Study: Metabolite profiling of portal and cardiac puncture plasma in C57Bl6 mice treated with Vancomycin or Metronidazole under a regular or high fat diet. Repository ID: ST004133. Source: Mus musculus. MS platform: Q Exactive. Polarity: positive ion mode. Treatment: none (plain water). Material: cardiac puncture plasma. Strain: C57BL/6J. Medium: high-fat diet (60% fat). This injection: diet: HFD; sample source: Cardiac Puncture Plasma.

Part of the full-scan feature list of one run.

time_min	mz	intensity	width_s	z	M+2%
1.75	497.269	1.4e6	3	1	-
1.75	375.199	1.2e6	3	1	-
1.75	317.230	1.1e6	3	1	-
1.75	620.592	7.5e5	3	1	-
1.75	299.219	7.2e5	4	1	-
1.75	329.147	6.5e5	5	-	-
1.75	371.204	5.4e5	3	1	-
1.75	604.599	4.5e5	3	1	-
1.75	304.173	4.4e5	7	-	-
1.75	315.132	3.9e5	5	-	-
1.75	98.984	2.3e5	3	-	-
1.75	131.533	2.3e5	2	-	-
1.75	608.594	2.0e5	2	-	-
1.75	238.179	1.9e5	3	-	-
1.75	343.126	1.7e5	5	-	-
1.75	392.225	1.9e6	3	1	-
1.75	256.189	9.1e5	4	-	-
1.75	420.293	8.6e5	3	1	-
1.75	156.137	8.1e5	4	-	-
1.75	401.338	4.3e5	3	-	-
1.75	462.274	4.3e5	3	-	-
1.75	431.203	3.0e5	5	-	-
1.75	657.250	3.0e5	4	-	-
1.75	155.046	2.4e5	2	-	-
1.75	602.583	2.2e5	2	-	-
1.75	369.180	2.2e5	2	-	-
1.76	297.131	8.9e5	12	-	-
1.76	431.297	7.0e5	5	1	-
1.76	385.256	6.6e5	4	-	-
1.76	211.108	4.1e5	4	-	-
1.76	416.234	3.3e5	2	-	-
1.76	173.080	3.3e5	4	-	-
1.76	217.142	2.9e5	3	-	-
1.76	357.188	2.1e5	3	-	-
1.76	386.206	1.9e5	3	-	-
1.76	235.131	1.9e5	4	-	-
1.76	434.168	1.9e5	2	-	-
1.76	320.204	1.8e5	2	-	-
1.76	360.235	1.4e6	5	1	-
1.76	378.209	1.3e6	2	1	-
1.76	406.277	1.2e6	3	1	-
1.76	371.240	9.9e5	3	1	-
1.76	371.276	7.0e5	3	-	-
1.76	389.286	6.9e5	3	-	-
1.76	389.251	6.8e5	4	-	-
1.76	279.111	6.6e5	3	-	-
1.76	594.577	5.5e5	2	1	-
1.76	246.168	4.3e5	5	-	-
1.76	265.102	4.1e5	4	-	-
1.76	364.230	3.9e5	5	-	-
1.76	253.178	3.4e5	4	-	-
1.76	411.233	2.9e5	4	-	-
1.76	302.230	2.3e5	6	-	-
1.76	157.121	1.8e5	4	-	-
1.76	344.213	1.8e5	3	-	-
1.77	432.189	2.5e6	3	1	-
1.77	404.224	2.4e6	3	1	-
1.77	241.178	1.7e6	5	-	-
1.77	447.256	1.6e6	3	1	-
1.77	483.253	1.3e6	2	-	-
1.77	469.238	1.2e6	3	1	-
1.77	178.085	8.3e5	3	-	-
1.77	361.183	8.0e5	3	1	-
1.77	641.255	7.5e5	7	1	-
1.77	357.225	6.6e5	3	-	-
1.77	346.220	5.5e5	5	-	-
1.77	631.235	4.2e5	3	-	-
1.77	508.204	3.5e5	4	-	-
1.77	397.181	3.4e5	2	-	-
1.77	423.196	2.9e5	4	-	-
1.77	174.148	2.9e5	3	-	-
1.77	504.322	2.6e5	1	-	-
1.77	397.219	2.5e5	4	-	-
1.77	333.188	2.3e5	3	-	-
1.77	309.240	2.2e5	4	-	-
1.77	129.090	2.2e5	6	-	-
1.77	272.184	2.0e5	6	-	-
1.77	255.194	1.9e5	4	-	-
1.77	311.219	1.8e5	4	-	-
1.77	417.282	1.1e6	5	1	-
1.77	357.261	7.4e5	3	-	-
1.77	392.261	6.3e5	2	-	-
1.77	375.235	5.2e5	3	-	-
1.77	273.204	4.8e5	4	-	-
1.77	327.214	4.4e5	5	-	-
1.77	332.204	4.4e5	3	-	-
1.77	237.147	4.0e5	7	-	-
1.77	325.197	3.9e5	3	-	-
1.77	306.225	3.1e5	2	-	-
1.77	210.148	2.7e5	3	-	-
1.77	195.137	2.3e5	4	-	-
1.77	566.547	2.2e5	2	-	-
1.77	269.209	2.2e5	7	-	-
1.77	560.229	2.2e5	4	-	-
1.77	627.240	1.9e5	5	-	-
1.77	251.162	1.8e5	4	-	-
1.77	237.126	1.8e5	3	-	-
1.77	473.271	1.8e5	4	-	-
1.78	350.215	6.7e5	3	-	-
1.78	375.271	6.4e5	3	-	-
